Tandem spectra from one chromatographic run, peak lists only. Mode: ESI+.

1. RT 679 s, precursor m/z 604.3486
144.0763 14
177.1084 8
178.9994 13
194.9971 26
249.0737 10
263.0963 9
435.2893 8
437.2296 10
449.2914 11
601.2775 33
601.4794 100
601.6498 19
602.3094 20
602.4789 71

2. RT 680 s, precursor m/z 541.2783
181.0826 5
191.0692 6
197.0807 7
282.2788 6
426.2062 7
479.2426 6
481.2604 8
482.2590 5
523.2611 26
537.0996 6
538.2856 100
538.6096 14
538.7894 43
539.2695 89

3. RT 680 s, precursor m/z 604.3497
133.0859 11
178.9984 11
194.9937 8
263.1641 15
267.0876 8
271.1151 8
281.0996 9
309.1302 7
335.1872 7
538.2889 8
539.2957 8
545.2560 8
568.7961 7
591.3464 18
601.2843 26
601.3836 9
601.4788 100
602.2347 6
602.2902 16
602.4823 48

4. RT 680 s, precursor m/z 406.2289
163.0662 20
177.0921 20
207.0614 16
231.0843 21
237.1095 35
275.1606 21
291.1199 16
321.1752 17
347.1748 26
349.1849 22
350.7731 28
351.1385 30
353.1170 46
359.7781 41
363.1641 20
366.7649 21
369.2822 24
369.7814 24
391.1881 100
403.2654 20
403.3123 23
404.2802 28

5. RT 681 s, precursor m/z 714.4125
87.0419 18
188.1014 29
232.1228 19
294.8284 16
341.1042 18
437.1761 16
670.5319 43
670.5884 17
671.0403 59
671.5397 60
672.0351 22
672.5463 83
673.0348 47
680.5430 100
681.0392 71
681.5422 43
682.0393 40
682.5421 22
683.0422 21
690.0411 20
711.3322 27
712.4273 16

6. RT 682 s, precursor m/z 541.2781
237.1064 7
256.2632 10
282.2761 9
319.1509 6
351.1737 7
482.2645 10
522.2517 8
523.2630 29
524.2788 12
538.2886 94
538.6105 10
538.7895 26
539.1808 6
539.2628 100

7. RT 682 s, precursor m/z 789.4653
90.0676 8
124.0862 100
133.0840 9
305.1567 5
495.2557 12
496.2763 7
551.3272 20
552.3203 8
607.3802 26
608.3869 10
613.3326 7
615.3369 6
657.3557 6
663.4432 28
664.4463 27
665.4353 6
699.5032 5
701.3914 12
786.3535 5
787.1496 5
787.4161 33

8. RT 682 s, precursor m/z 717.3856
167.0128 10
188.1034 8
236.1246 16
252.1289 10
300.3546 10
430.0082 8
495.2623 13
551.3196 19
607.3867 16
657.3656 12
663.4402 13
672.5490 8
682.5452 8
713.3398 18
713.6210 9
714.3577 40
714.4053 39
714.6476 10
714.8921 60
715.3627 100
715.5364 11
715.6270 10

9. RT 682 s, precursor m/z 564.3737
123.0389 45
133.0853 26
217.0526 22
237.1073 22
433.3564 32
481.2538 68
495.2339 25
501.9764 22
539.2548 31
542.2886 24
561.2337 85
561.3031 100
561.3492 53
561.3920 46
562.1183 22
562.2497 76
562.3984 29
562.5855 91

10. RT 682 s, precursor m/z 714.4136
89.0579 21
165.0872 21
254.1407 28
603.4880 17
670.5432 45
671.0403 100
671.5445 38
672.0378 55
672.5432 38
673.0364 16
673.5356 34
680.5464 33
681.0427 50
681.5430 64
682.0486 43
682.2781 16
682.5502 37
683.5385 21
711.3589 39
712.1230 18
712.3740 23
712.6122 20

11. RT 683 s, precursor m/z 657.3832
207.7840 6
367.1985 5
525.2650 5
551.3270 6
569.3029 9
570.3148 16
626.3372 6
654.3057 10
654.5665 6
654.6882 6
655.0276 8
655.3051 44
655.3464 100
655.5764 10

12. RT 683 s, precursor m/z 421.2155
121.0605 51
146.9791 50
190.9263 60
207.1127 66
219.0958 83
237.1033 50
251.0846 52
277.1425 56
327.1632 65
333.2100 50
349.1581 70
363.0972 53
418.1929 75
419.1740 100
419.2350 73

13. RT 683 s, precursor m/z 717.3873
89.0634 19
210.1258 18
495.2613 21
551.3179 19
567.2788 14
567.3099 15
607.3781 22
645.5732 14
657.3645 20
663.4460 33
676.5616 15
689.7151 18
713.3334 22
713.7022 17
714.3942 100
714.8878 65
715.2899 16
715.3691 91
715.5778 17

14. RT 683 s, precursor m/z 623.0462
89.0561 13
177.0924 16
304.1581 10
351.9584 9
393.9736 14
415.9651 15
416.9622 13
455.9764 13
475.9851 13
477.9817 52
539.9445 10
539.9974 100
541.0034 13
558.0096 31
559.0139 10
601.3451 13
619.3929 15
620.2665 9
620.3896 10
620.4597 15
621.3264 13
621.4014 48

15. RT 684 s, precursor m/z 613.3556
133.0807 4
223.1004 4
239.0878 5
249.1275 4
283.2585 23
284.2621 11
295.1461 5
306.1343 4
323.1577 4
510.3476 4
525.2849 11
582.3235 4
595.2970 6
609.3394 7
610.3359 100
610.4716 4
610.7858 5
611.2579 12
611.3245 89
611.5633 5

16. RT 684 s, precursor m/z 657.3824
393.2022 12
507.9408 12
525.2784 14
569.3030 26
570.3109 11
626.3330 19
654.3094 25
655.3391 100
655.4214 19
655.5618 17

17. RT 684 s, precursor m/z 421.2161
193.0784 56
231.1864 55
251.1223 76
363.1642 77
368.2785 54
375.1947 56
418.2041 100
419.1512 75
419.1784 88
419.2697 56

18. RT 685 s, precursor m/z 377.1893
117.9644 55
309.1068 56
331.1679 100
375.1583 69

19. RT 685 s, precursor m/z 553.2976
117.9562 6
181.0809 7
209.0751 9
219.0969 7
237.1106 16
251.0830 7
281.0543 11
293.1306 7
355.0588 7
523.2801 7
550.2753 23
550.5852 100
551.2768 21
551.3492 23
551.5920 43

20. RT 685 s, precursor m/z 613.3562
117.9613 3
123.0418 5
153.1933 4
173.0849 4
235.1278 4
267.1223 5
283.2591 17
284.2635 4
309.1296 4
311.1455 4
525.2888 12
526.2906 3
538.2886 4
582.8195 4
609.3325 9
610.2611 4
610.3356 100
610.5598 8
611.3204 86
611.5005 4
611.5411 5
611.8172 4

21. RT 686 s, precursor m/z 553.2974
123.0414 8
193.0807 13
207.0293 9
210.1628 8
237.1077 8
309.1266 12
371.0876 8
523.2519 7
550.2759 24
550.5849 100
550.6190 70
551.2433 15
551.2802 21
551.3475 17
551.5897 47
551.6246 39

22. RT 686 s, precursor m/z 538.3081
223.0615 3
237.1024 3
281.2938 56
282.2770 97
283.2780 28
284.2832 10
299.3015 100
300.3070 22
301.3078 6
310.3065 7
327.3382 3
337.1604 3
425.2134 3
453.2037 3
481.2622 3
507.2318 3
535.2633 4
535.3385 3
535.5781 5
536.2490 6
536.3176 5
536.6064 50

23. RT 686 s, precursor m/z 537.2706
181.0834 2
223.0941 2
272.8916 2
281.2931 35
282.2767 81
283.2794 14
284.2839 3
285.2857 2
299.3028 100
300.3065 22
301.3041 4
335.1856 3
349.1580 2
519.5192 2
533.5627 2
534.5708 11
534.9200 2
535.1827 2
535.2303 5
535.2691 10
535.3796 2
535.5706 3

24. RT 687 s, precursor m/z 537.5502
256.2641 2
281.2935 20
282.2779 100
283.2814 26
284.2876 3
299.3027 17
300.3052 3
534.5756 5
535.2595 4

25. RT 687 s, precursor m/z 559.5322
209.0770 47
217.1078 63
556.2979 100
557.2642 71
557.6371 66

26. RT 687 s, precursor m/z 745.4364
89.0593 17
115.9620 18
210.1129 14
269.1320 18
481.2669 15
657.3598 54
696.5104 15
699.5121 16
715.9357 14
742.3802 34
742.6064 24
743.3896 100

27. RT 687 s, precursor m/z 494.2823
121.0623 24
163.0766 19
223.0925 50
235.1264 22
307.1441 21
322.9748 23
367.1732 21
407.1758 25
437.2296 28
450.2334 23
464.0967 19
479.2468 31
491.2340 45
491.3149 100
492.2292 34
492.3227 45

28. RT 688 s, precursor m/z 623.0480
234.1500 27
289.9981 19
327.1501 17
337.1557 20
413.9732 39
415.9665 24
455.9861 28
456.9851 18
475.9923 21
477.9827 21
539.9998 100
541.0006 29
553.2634 40
558.0067 72
582.8268 19
583.3125 21
619.3301 19
620.3129 26
620.3915 18
621.2663 19
621.4063 83

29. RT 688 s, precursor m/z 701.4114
133.0848 10
144.0809 17
166.0901 21
356.0672 18
372.0935 13
404.8066 12
559.5327 12
569.3058 13
613.3328 29
614.3392 18
645.3447 19
663.0637 19
698.3649 15
698.6328 14
699.3776 100
699.5722 10
699.8810 23

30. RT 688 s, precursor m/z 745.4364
166.0904 21
203.1137 15
233.0950 23
265.1385 21
276.1200 14
538.2870 16
569.3022 28
613.3284 21
658.3535 16
671.5509 15
686.4454 21
715.5039 17
736.4155 16
741.6387 18
743.3938 100

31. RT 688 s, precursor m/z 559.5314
89.0593 57
97.1008 62
181.0823 50
357.0567 56
556.2459 62
557.2402 100
557.2967 97
557.3788 65

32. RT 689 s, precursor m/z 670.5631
312.3035 60
338.3385 56
481.2400 52
507.4075 60
545.0671 56
583.2891 66
626.3394 60
667.3341 85
668.3295 53
668.4792 100

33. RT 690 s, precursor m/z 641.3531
123.0388 27
137.0073 14
237.1070 15
283.2615 53
311.2932 60
312.2885 33
538.2896 18
559.5284 24
570.3087 41
638.3378 65
638.6022 38
639.3143 100
639.3620 50
639.6010 16

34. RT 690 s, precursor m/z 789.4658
122.0964 16
124.0859 100
158.9882 12
207.7907 10
254.8004 11
321.9769 11
551.3232 45
607.3831 29
608.3889 28
613.3359 12
626.8433 10
653.6558 10
657.3715 13
663.4410 34
664.4600 21
698.5106 11
701.3794 19
702.3802 19
736.3990 16
786.3911 15
787.3823 35
787.4263 30

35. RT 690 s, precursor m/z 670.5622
69.0444 69
166.0876 57
188.1011 42
311.1454 53
427.2258 47
429.1136 46
507.4149 51
582.3048 61
597.3058 45
613.3369 50
666.9213 43
667.3315 58
667.4755 43
667.6279 44
668.3368 100
668.3910 50
668.5392 57
668.6296 63

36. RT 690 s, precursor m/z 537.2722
123.0401 5
179.0668 5
223.0921 6
237.1039 8
281.1324 6
281.2927 85
282.2751 96
283.2803 30
299.3015 100
300.3070 21
342.9440 6
367.1629 7
381.1740 5
433.2895 5
494.2588 5
514.6085 5
534.2540 6
534.3704 6
534.5773 37
535.2430 18
535.3264 12
535.5899 8

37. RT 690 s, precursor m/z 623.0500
137.0556 23
179.1080 11
248.9792 11
295.1523 12
336.9517 11
363.1755 14
393.9692 25
413.9732 30
455.9846 31
477.2220 12
477.9835 45
539.9336 12
540.0023 100
541.0089 18
542.0193 13
558.0149 39
620.4270 13
621.4076 55
621.5493 13

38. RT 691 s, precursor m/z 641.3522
155.0176 21
181.0833 19
209.0820 20
237.1057 31
253.0798 16
281.1283 15
283.2634 38
311.2907 41
570.3121 24
638.5963 42
639.3089 100
639.4195 42
639.6115 25

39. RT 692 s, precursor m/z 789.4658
124.0859 98
133.0903 18
210.1181 17
481.2621 17
495.2684 21
551.3159 27
551.3412 27
569.2976 19
570.3151 17
607.3875 58
608.3837 24
613.3330 32
614.3360 17
657.3707 20
662.3532 20
663.4420 49
698.5059 19
701.3850 41
702.3928 18
787.1718 20
787.4140 100
787.6937 23

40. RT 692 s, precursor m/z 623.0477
114.1318 10
123.0432 11
289.9371 10
293.1307 13
393.9648 30
413.9772 16
415.9690 29
423.2516 11
475.9841 26
477.9817 32
496.0063 12
525.2667 16
539.2697 13
539.9995 100
541.0020 22
558.0093 51
582.3171 14
619.3956 14
620.1207 13
621.0056 13
621.2622 22
621.4091 54

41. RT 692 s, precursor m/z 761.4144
166.0909 15
197.0792 11
265.1408 11
309.1479 13
320.1570 10
563.4824 11
636.3140 13
757.9175 11
758.4228 69
758.5385 12
758.9109 27
759.3793 100
759.5898 11

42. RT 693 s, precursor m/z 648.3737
310.3034 35
324.1456 43
325.1570 34
585.2816 38
645.2595 59
645.2953 75
645.3331 100
646.3440 74
646.6668 43

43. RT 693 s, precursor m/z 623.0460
119.9533 14
131.0665 29
226.0845 13
277.1260 12
290.9372 16
331.9487 22
351.9565 22
373.9606 13
393.9629 23
423.2026 14
455.9817 46
477.9859 53
538.2894 27
539.9995 100
541.0001 14
558.0110 27
619.8176 19
620.3936 20
620.4425 13
621.2802 15
621.4142 98
621.4629 19

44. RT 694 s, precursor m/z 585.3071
127.1163 5
267.1144 6
295.1552 6
538.2997 5
567.2899 14
568.2852 7
582.3129 100
582.8154 66
583.2837 85
583.3182 84

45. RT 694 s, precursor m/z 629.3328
239.0869 7
281.1053 7
291.1330 12
357.0566 7
516.2752 8
560.2977 10
611.3372 11
626.3348 90
626.8386 68
627.2224 8
627.3177 100
627.4148 9
627.5617 7

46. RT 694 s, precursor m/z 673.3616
133.0850 8
202.1001 7
340.2283 7
377.2867 7
507.4146 8
508.4165 14
523.9066 8
613.3189 10
653.4946 10
669.3370 10
669.5217 10
670.2767 8
670.3688 59
670.5204 26
670.8752 47
671.3425 100
671.5197 26

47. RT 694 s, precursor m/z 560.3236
223.0921 34
237.1163 20
338.3395 27
557.2921 100
557.3699 27
557.4110 20
557.6281 20
558.1922 23
558.2323 22
558.2904 28
558.4949 43

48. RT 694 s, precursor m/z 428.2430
123.0407 100
177.1121 43
195.0645 72
197.0822 76
209.0754 83
315.1075 43
368.1765 49
384.2621 43
425.2035 51
426.1677 57
426.2039 50

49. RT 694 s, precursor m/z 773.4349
124.0840 47
253.1099 53
265.1426 39
270.9011 40
279.8288 43
298.8232 47
455.8393 57
525.2789 43
526.2792 41
533.7870 41
569.3062 47
626.8353 54
686.3268 57
686.3980 68
701.4017 47
702.3964 60
769.6693 64
770.4156 100
771.3560 96
771.4072 79

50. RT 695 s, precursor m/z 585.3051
89.0590 8
115.9652 5
123.0406 7
144.0786 7
217.1023 7
222.0808 5
237.1060 7
269.1369 6
283.1095 6
480.0192 5
523.2590 5
525.2902 5
567.2874 14
568.2956 6
582.3149 98
582.8165 65
583.2878 100

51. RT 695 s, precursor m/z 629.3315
89.0607 10
191.0702 9
355.0628 18
383.1839 8
391.2132 7
553.3068 8
597.2758 8
611.3571 9
626.3358 86
626.8447 87
627.3328 100

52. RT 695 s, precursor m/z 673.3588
133.0831 15
338.3369 9
485.3637 8
489.2013 10
507.4213 11
510.4060 11
613.3422 10
614.3245 10
654.5658 12
670.3655 86
670.5160 28
670.8735 65
671.0381 15
671.3316 100
671.5187 50

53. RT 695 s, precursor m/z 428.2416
123.0416 54
177.1092 66
197.0799 98
235.1274 68
237.1117 71
251.1249 51
271.1146 50
426.2894 100

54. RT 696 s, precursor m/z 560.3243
124.0877 43
133.0854 51
221.1422 49
557.2364 49
557.3037 100
557.4020 38
557.4755 43
557.6390 75
558.2974 80

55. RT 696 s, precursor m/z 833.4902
254.1392 45
516.2771 32
648.3572 37
649.3586 32
657.3653 48
658.3667 42
745.3932 34
830.4233 66
830.6781 41
831.4487 100

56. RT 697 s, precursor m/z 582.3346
123.0406 46
160.0434 39
209.0763 65
209.1074 43
291.1162 37
309.1276 40
422.2396 39
494.2892 36
579.2975 100
579.3558 45
580.2579 79
580.3120 93

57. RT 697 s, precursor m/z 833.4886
166.0885 37
177.1130 45
390.6599 37
525.2756 38
613.3211 49
657.3605 78
679.3315 41
830.5526 41
830.7861 35
831.3905 40
831.4456 100

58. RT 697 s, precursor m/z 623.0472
123.0394 14
290.0075 9
373.1890 10
413.9713 10
415.9686 24
449.2058 10
455.9828 14
465.2386 9
475.9971 13
477.9831 30
521.0055 9
540.0020 100
541.0052 11
558.0074 33
559.0212 17
590.1395 10
620.4033 9
621.2884 27
621.4080 19

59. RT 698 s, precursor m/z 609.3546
115.9616 20
177.1128 37
195.0968 26
197.0761 23
209.0780 21
233.1064 35
283.2573 100
323.1447 21
339.1341 18
379.2860 18
525.2822 43
591.3508 18
606.2666 60
606.3696 24
607.3184 77
607.4016 18

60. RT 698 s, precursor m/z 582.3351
113.9648 24
137.0625 24
253.1008 23
458.2266 29
525.2881 31
579.2944 100
579.8046 35
580.2590 36
580.3087 52

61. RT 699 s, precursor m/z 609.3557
73.0505 15
87.0434 19
89.0578 23
117.9595 13
133.0856 13
181.0825 19
182.0862 13
205.0835 14
223.0925 12
240.8728 12
251.1239 18
283.2605 45
389.1953 15
519.2730 13
525.2830 36
585.9633 12
606.2576 12
606.4124 28
607.3162 100

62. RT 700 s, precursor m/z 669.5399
491.2236 28
613.3455 38
666.3286 70
666.6334 51
667.3228 62
667.3971 48
667.5424 100
667.6421 52

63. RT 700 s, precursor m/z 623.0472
109.1013 11
223.0951 13
310.0161 9
319.1492 11
321.1318 12
331.9497 15
332.9353 10
352.9479 10
393.9663 18
413.9731 10
455.9847 23
475.9837 14
477.9858 18
478.9805 10
538.2732 9
539.9987 100
540.9948 15
558.0077 48
582.8433 10
620.4293 10
621.2756 18
621.4016 36

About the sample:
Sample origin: Homo sapiens
Acquired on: maXis
Material: standard mix
Run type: standard
Study: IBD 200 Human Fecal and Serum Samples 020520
